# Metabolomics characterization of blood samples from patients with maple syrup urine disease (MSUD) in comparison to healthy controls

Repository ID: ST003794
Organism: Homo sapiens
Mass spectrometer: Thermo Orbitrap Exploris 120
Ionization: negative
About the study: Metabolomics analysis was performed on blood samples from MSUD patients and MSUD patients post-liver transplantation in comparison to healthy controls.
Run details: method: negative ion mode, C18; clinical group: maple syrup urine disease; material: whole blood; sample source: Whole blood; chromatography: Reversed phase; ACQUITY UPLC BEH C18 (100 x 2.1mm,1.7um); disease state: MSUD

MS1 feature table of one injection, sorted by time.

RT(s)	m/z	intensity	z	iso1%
60	117.9287	4.1e5	-	-
60	127.0013	1.8e5	-	-
60	121.0303	4.9e4	-	-
60	160.0378	2.2e5	-	-
60	160.9389	5.2e4	-	-
60	121.0156	1.2e5	-	-
61	141.0169	6.9e5	-	-
61	134.8947	3.3e5	-	-
61	80.9168	7.7e5	-	-
61	120.0316	4.4e5	-	-
61	160.0377	2.1e5	-	-
61	176.9501	1.2e5	-	-
62	166.9937	1.4e5	-	-
62	118.0159	8.1e4	-	-
62	160.9390	5.1e4	-	-
63	176.9501	1.1e5	-	-
63	134.8947	2.7e5	-	-
64	216.8538	6.7e5	-	-
64	80.9168	7.9e5	-	-
64	166.9937	1.6e5	-	-
64	160.9390	5.0e4	-	-
65	141.0169	6.1e5	-	-
65	127.0013	1.8e5	-	-
65	129.0557	2.4e5	-	-
65	126.9646	8.1e5	-	-
65	89.0244	3.9e5	-	-
65	93.0207	2.3e5	-	-
65	164.0717	1.9e5	-	-
65	114.9341	1.8e5	-	-
66	141.0169	6.3e5	-	-
66	166.9937	1.5e5	-	-
66	134.8947	2.4e5	-	-
66	115.0401	1.2e5	-	-
67	78.9189	7.8e5	-	-
67	160.0377	2.2e5	-	-
67	66.0098	1.8e5	-	-
67	127.0013	1.8e5	-	-
67	141.0169	6.2e5	-	-
67	100.9336	2.4e5	-	-
67	147.9589	1.5e5	-	-
67	176.9703	1.4e5	-	-
67	176.9501	1.3e5	-	-
67	164.0717	1.9e5	-	-
68	114.9341	1.6e5	-	-
68	80.9168	7.6e5	-	-
68	120.0316	4.4e5	-	-
68	129.0557	2.5e5	-	-
69	100.9336	2.4e5	-	-
69	164.0717	2.1e5	-	-
69	93.0207	2.1e5	-	-
70	89.0244	3.9e5	-	-
70	160.0377	2.3e5	-	-
70	235.9655	5.8e4	-	-
70	162.8935	5.2e4	-	-
70	160.9390	4.9e4	-	-
71	80.9168	7.7e5	-	-
71	371.9203	6.3e4	-	-
71	78.9189	7.3e5	-	-
71	160.0377	2.2e5	-	-
71	141.0169	6.2e5	-	-
72	368.9272	4.7e4	-	-
72	89.0244	3.8e5	-	-
72	127.0013	1.9e5	-	-
72	166.9937	1.5e5	-	-
73	93.0207	2.2e5	-	-
73	66.0098	1.8e5	-	-
73	100.9336	2.4e5	-	-
74	121.0300	4.8e4	-	-
74	114.9341	1.6e5	-	-
75	89.0244	3.6e5	-	-
75	164.0717	2.1e5	-	-
75	176.9501	1.3e5	-	-
75	100.9336	2.1e5	-	-
75	166.9937	1.4e5	-	-
75	129.0557	2.7e5	-	-
76	160.0377	2.1e5	-	-
76	141.0169	6.0e5	-	-
76	174.9547	3.2e5	-	-
76	117.9288	3.1e5	-	-
77	80.9168	7.8e5	-	-
77	176.9501	1.2e5	-	-
77	129.0557	3.0e5	-	-
77	238.9688	2.9e5	-	-
77	100.9336	2.1e5	-	-
77	127.0013	2.0e5	-	-
77	234.9685	4.9e4	-	-
77	118.0159	8.1e4	-	-
77	66.0098	1.8e5	-	-
78	217.0031	3.9e5	-	-
78	93.0207	2.2e5	1	8
78	161.0456	1.1e5	-	-
79	120.0316	4.3e5	-	-
79	160.0377	2.2e5	-	-
79	160.9388	4.6e4	-	-
79	89.0244	3.8e5	-	-
79	129.0557	3.0e5	-	-
79	235.9778	2.9e5	-	-
79	127.0013	1.9e5	-	-
79	166.9937	1.5e5	-	-
80	117.9287	3.5e5	-	-
80	232.8694	7.4e4	-	-
80	235.9657	6.4e4	-	-
80	141.0169	6.3e5	-	-
80	121.0156	1.1e5	-	-
80	118.9269	9.0e4	-	-
80	233.8671	1.1e5	-	-
80	75.0088	1.1e5	-	-
81	412.9331	9.6e4	-	-
81	145.9654	5.3e4	-	-
81	160.9390	4.9e4	-	-
81	240.9685	8.7e4	-	-
81	237.9779	8.6e4	-	-
82	100.9336	2.4e5	-	-
82	174.9547	3.3e5	-	-
82	164.0717	2.0e5	-	-
82	141.0169	5.9e5	-	-
82	120.0316	4.4e5	-	-
83	235.9660	5.9e4	-	-
83	66.0097	1.6e5	-	-
83	191.9838	9.2e4	-	-
83	220.9602	3.7e5	-	-
84	129.0557	3.0e5	-	-
84	114.9341	1.5e5	-	-
84	80.9168	7.6e5	-	-
84	160.0377	2.2e5	-	-
84	413.9307	6.0e4	-	-
84	120.0316	4.3e5	-	-
84	141.0169	6.1e5	-	-
84	127.0013	2.0e5	-	-
84	234.9695	4.6e4	-	-
85	78.9189	7.4e5	-	-
85	160.0378	2.0e5	-	-
85	410.9379	7.5e4	-	-
85	141.0169	5.8e5	-	-
85	93.0207	2.3e5	-	-
85	370.9228	1.8e5	-	-
85	369.9250	1.6e5	-	-
85	159.9392	3.7e5	-	-
85	176.9703	1.7e5	-	-
85	312.8229	7.6e4	-	-
86	100.9336	2.2e5	-	-
86	160.0377	2.2e5	-	-
87	158.9397	6.5e5	-	-
87	166.9937	1.3e5	-	-
88	176.9501	1.4e5	-	-
88	160.0377	2.4e5	-	-
88	147.9588	1.4e5	-	-
89	141.0169	6.5e5	-	-
89	120.0316	4.3e5	-	-
89	93.0207	2.2e5	-	-
90	66.0098	1.9e5	-	-
90	160.0377	2.2e5	-	-
90	114.9341	1.4e5	-	-
90	163.9526	7.8e4	-	-
90	120.0316	4.6e5	-	-
91	80.9168	8.0e5	-	-
91	78.9189	7.5e5	-	-
91	161.9356	7.2e5	-	-
91	78.9189	7.5e5	-	-
91	174.9547	3.4e5	-	-
92	126.9646	8.0e5	-	-
92	89.0244	3.9e5	-	-
92	207.9424	7.4e4	-	-
92	178.9658	6.7e4	-	-
92	220.9602	3.7e5	-	-
92	142.9249	3.5e5	-	-
92	93.0207	2.1e5	-	-
92	130.9442	2.0e5	-	-
92	147.9588	1.4e5	-	-
92	131.0713	1.3e5	-	-
92	356.9072	1.1e5	-	-
92	397.9199	7.6e4	-	-
92	201.0255	1.6e5	-	-
92	411.9356	1.4e5	-	-
92	160.9309	5.8e4	-	-
93	162.9312	2.0e5	-	-
93	355.9094	9.0e4	-	-
93	217.0030	5.5e5	-	-
93	222.9556	1.5e5	1	7
93	118.9269	7.3e4	-	-
93	398.9175	5.5e4	-	-
93	141.0169	8.1e5	-	-
93	127.0013	2.6e5	-	-
93	93.0206	2.2e5	-	-
94	202.9874	1.5e5	1	7
94	130.9649	6.6e4	-	-
94	142.9249	4.2e5	-	-
94	131.0714	2.2e5	-	-
94	121.0156	1.3e5	-	-
94	137.0357	8.8e4	-	-
94	235.9676	4.6e4	-	-
94	373.2094	1.3e5	1	15
94	105.0175	1.1e5	-	-
95	267.0735	5.6e5	1	12
95	138.0560	2.4e5	-	-
95	715.8010	4.6e4	-	-
95	281.9712	5.7e4	-	-
95	141.0169	8.1e5	-	-
95	165.0750	1.9e5	-	-
95	188.9863	4.1e5	-	-
96	89.0244	4.1e5	-	-
96	190.0543	3.5e5	-	-
96	165.0418	1.2e5	-	-
96	93.0206	2.4e5	-	-
96	147.0450	1.5e5	-	-
96	162.9397	1.3e5	-	-
96	99.9257	7.0e4	-	-
96	162.9338	2.9e5	-	-
96	187.0976	2.9e5	1	9
96	233.0125	9.9e4	-	-
96	418.1290	5.6e4	-	-
97	225.1245	4.7e5	-	-
97	178.0509	2.7e5	-	-
97	341.0314	2.1e5	1	19
97	327.0160	8.3e4	-	-
97	255.0874	8.1e4	-	-
97	188.0023	6.9e4	-	-
97	207.0776	5.6e4	-	-
97	254.0670	4.9e4	-	-
97	326.0182	4.6e4	-	-
97	147.0452	4.0e5	1	13
97	340.0336	1.2e5	-	-
97	185.0819	9.1e4	-	-
97	411.0731	7.1e4	-	-
97	237.9164	7.0e4	-	-
97	617.7375	6.9e4	-	-
97	246.0749	6.8e4	-	-
97	446.0895	5.9e4	-	-
97	435.6879	5.7e4	-	-
97	215.0925	5.6e4	-	-
97	410.0755	5.6e4	-	-
97	342.0290	5.5e4	-	-
97	219.0776	7.0e4	-	-
97	186.1136	5.3e4	-	-
97	247.1187	5.3e4	-	-
97	208.0615	5.3e5	1	8
97	238.9128	2.8e5	-	-
97	201.1132	1.6e5	-	-
97	459.0502	1.5e5	1	19
98	181.9917	2.8e5	-	-
98	199.0071	7.7e4	-	-
98	211.0836	5.0e4	-	-
98	239.9127	5.0e4	-	-
98	423.1522	4.6e4	-	-
98	178.0510	5.6e5	1	9
98	306.0157	4.5e5	1	9
98	292.0000	1.1e5	-	-
98	245.1395	7.7e4	-	-
98	217.1081	6.0e4	-	-
98	277.9762	5.2e4	-	-
98	305.0178	3.4e5	1	11
98	211.0587	2.9e5	1	11
98	376.0572	2.8e5	-	-
98	375.0595	2.3e5	-	-
98	85.0659	1.7e5	-	-
98	244.9966	9.0e4	-	-
98	172.0979	7.0e4	-	-
98	458.0602	5.2e4	-	-
98	606.1877	5.1e4	-	-
98	171.0299	4.8e4	-	-
98	124.0404	4.8e4	-	-
98	689.8568	4.7e4	-	-
98	446.0987	2.1e5	-	-
98	445.1014	1.6e5	-	-
98	214.0333	9.6e4	-	-
98	377.0547	8.5e4	-	-
98	401.8931	6.9e4	-	-
98	375.1662	6.2e4	-	-
99	228.9810	7.7e5	1	7
99	283.9572	5.1e5	1	5
99	415.9087	4.6e5	1	11
99	200.8589	3.5e5	-	-
99	281.1007	3.3e5	1	13
99	391.1512	3.3e5	1	22
99	263.1037	2.7e5	1	19
99	346.9528	2.3e5	-	-
99	414.0202	1.5e5	-	-
99	157.0871	1.4e5	-	-
99	184.9911	1.3e5	-	-
99	235.0801	1.3e5	-	-
99	355.1275	1.1e5	-	-
99	348.9497	1.0e5	-	-
99	450.0839	9.5e4	-	-
99	273.1344	9.4e4	-	-
99	519.1285	9.2e4	-	-
99	449.0865	8.9e4	-	-
99	229.9811	8.6e4	-	-
99	184.0979	7.5e4	-	-
99	344.1826	7.0e4	-	-
99	363.0291	7.0e4	-	-
99	520.1259	6.9e4	-	-
99	447.0966	6.7e4	-	-
99	291.0021	6.5e4	-	-
99	416.0170	6.2e4	-	-
99	164.0354	5.8e4	-	-
99	197.0819	5.5e4	-	-
99	203.9972	5.3e4	-	-
99	118.9269	5.1e4	-	-
99	366.0268	4.7e4	-	-
99	165.0557	2.1e5	-	-
99	210.0772	1.1e5	-	-
99	380.0422	1.0e5	-	-
99	379.0447	8.3e4	-	-
99	197.0431	8.1e4	-	-
99	227.1401	7.3e4	-	-
99	204.0797	7.1e4	-	-
99	245.9943	7.0e4	-	-
99	199.0976	6.9e4	-	-
99	234.0838	6.5e4	-	-
99	285.0857	4.6e4	-	-
99	202.1085	2.6e5	1	8
99	183.1027	1.5e5	-	-
99	229.1558	1.5e5	-	-
99	745.8977	5.9e4	-	-
99	206.0822	5.3e4	-	-
99	151.0401	5.1e4	-	-
99	388.0186	4.8e4	-	-
99	179.0574	7.8e5	1	8
100	78.9189	7.6e5	-	-
100	115.9207	5.1e5	-	-
100	204.0666	2.3e5	-	-
100	261.1343	1.5e5	-	-
100	389.1355	1.2e5	1	17
100	137.0245	7.5e4	-	-
100	174.0561	6.5e4	-	-
100	283.0824	5.8e4	-	-
100	215.1289	3.3e5	1	15
100	186.0559	1.6e5	-	-
100	285.1820	6.2e4	-	-
100	162.0197	6.0e4	-	-
100	238.0721	5.3e5	1	11
100	317.1143	4.9e4	-	-
101	142.9249	6.2e5	-	-
101	295.9572	3.3e5	1	8
101	469.9560	1.4e5	-	-
101	160.9311	8.5e4	-	-
101	215.0019	5.8e4	-	-
101	181.0870	4.8e4	-	-
101	226.0722	4.6e4	-	-
101	427.9087	6.0e5	1	14
101	212.0023	5.1e5	1	10
101	166.0510	2.3e5	-	-
101	457.9002	1.7e5	1	24
101	358.9528	1.6e5	-	-
101	134.8946	1.4e5	-	-
101	455.9037	6.5e4	-	-
101	360.9496	6.0e4	-	-
101	456.9038	5.0e4	-	-
101	413.8931	4.9e4	-	-
101	174.9511	7.7e5	-	-
101	131.9443	2.9e5	-	-
101	240.0877	6.4e4	-	-
101	246.0749	4.9e4	-	-
101	118.9268	4.6e4	-	-
101	160.9393	2.6e5	-	-
101	370.9227	8.2e4	-	-
101	243.0445	5.8e4	-	-
101	410.9378	4.8e4	-	-
101	355.9094	4.8e4	-	-
102	145.0870	3.4e5	1	8
102	462.1917	1.1e5	-	-
102	243.0334	4.7e4	-	-
102	243.1714	8.6e4	-	-
102	458.1603	7.1e4	-	-
102	120.0316	4.4e5	-	-
102	153.0194	4.0e5	1	7
102	157.9447	1.7e5	-	-
102	134.0611	1.7e5	-	-
102	277.9762	9.9e4	-	-
102	411.9355	8.9e4	-	-
102	160.9311	8.8e4	-	-
102	214.1449	6.8e4	-	-
102	449.1309	4.8e4	-	-
102	131.9443	3.6e5	-	-
102	470.1964	3.6e5	1	24
102	225.0598	2.0e5	-	-
102	188.9515	8.1e4	-	-
102	398.2661	5.7e4	-	-
102	338.2451	5.2e4	-	-
103	142.9249	7.3e5	-	-
103	127.0013	2.6e5	-	-
103	238.0774	2.5e5	2	26
103	401.2406	1.0e5	-	-
103	273.1708	6.9e4	-	-
103	192.0174	4.8e4	-	-
103	162.9339	3.8e5	-	-
103	189.0028	3.5e5	-	-
103	225.0696	2.8e5	2	22
103	229.1445	2.5e5	1	11
103	117.9287	2.1e5	-	-
103	188.0717	1.8e5	-	-
103	172.0404	7.8e4	-	-
103	189.1133	6.5e4	-	-
103	313.1195	3.0e5	1	29
103	255.1139	2.1e5	1	17
103	182.0095	1.6e5	-	-
103	301.2021	1.0e5	-	-
103	243.1238	7.2e4	-	-
103	331.1302	7.0e4	-	-
103	232.0592	4.9e4	-	-
